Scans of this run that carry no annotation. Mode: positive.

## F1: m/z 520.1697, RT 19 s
[178.0531,999]
[88.0399,434]
[180.0679,100]
[179.0566,79]
[214.0718,42]

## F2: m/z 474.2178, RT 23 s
[132.1020,999]
[86.0977,311]
[133.1044,121]
[179.0372,73]
[127.0390,58]
[163.0728,45]
[135.0475,41]

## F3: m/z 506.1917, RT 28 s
[147.0469,999]
[164.0727,112]
[166.0871,105]
[120.0788,67]
[148.0484,57]
[149.0433,54]
[105.0000,51]
[145.0311,50]
[325.0903,42]

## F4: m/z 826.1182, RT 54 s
[622.0289,999]
[188.0711,269]
[205.0971,161]
[623.0325,145]

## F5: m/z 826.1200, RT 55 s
[622.0288,999]
[188.0703,254]
[205.0966,147]
[623.0314,130]

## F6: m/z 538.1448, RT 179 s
[347.0945,999]
[145.0504,101]
[177.0555,93]
[381.0696,70]
[237.0259,70]
[348.1042,66]
[85.0294,45]
[127.0393,45]
[363.0558,42]

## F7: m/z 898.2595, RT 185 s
[380.0959,999]
[251.0512,731]
[148.0243,281]
[305.0640,164]
[130.0486,138]
[381.0949,138]
[347.0948,125]
[541.1484,105]
[177.0312,101]
[252.0543,97]
[234.0251,82]
[253.0473,75]
[382.0948,56]
[188.0233,40]

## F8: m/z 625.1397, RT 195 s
[622.0280,999]
[623.0312,199]
[540.0052,111]
[477.9889,45]

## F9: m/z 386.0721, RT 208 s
[172.0246,999]
[139.0448,308]
[386.0769,167]
[173.0279,99]
[171.0182,77]
[174.0210,74]
[323.0971,72]
[319.0624,53]
[141.0401,49]

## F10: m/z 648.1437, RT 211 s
[337.1047,999]
[147.0450,223]
[560.1323,218]
[145.0495,160]
[560.6343,159]
[338.1114,142]
[287.0533,116]
[417.1033,113]
[561.1356,107]
[648.1478,98]
[163.0586,88]
[279.0435,77]
[547.0763,73]
[321.0512,72]
[381.0628,70]
[398.0709,58]
[335.0741,56]
[127.0385,55]
[177.0516,54]
[425.0862,49]
[148.0488,47]

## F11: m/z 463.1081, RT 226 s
[243.0477,999]
[153.0340,768]
[245.0406,131]
[244.0515,129]
[113.0036,113]
[154.0373,92]

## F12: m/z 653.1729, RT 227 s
[337.1038,999]
[287.0529,458]
[338.1088,186]
[288.0591,108]
[145.0512,56]
[449.1100,45]

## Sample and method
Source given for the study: food metagenome
Instrument: maXis
Run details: material: long green onion; method: dilution 1x
Title: GFOP - subsets - Qemistree
Repository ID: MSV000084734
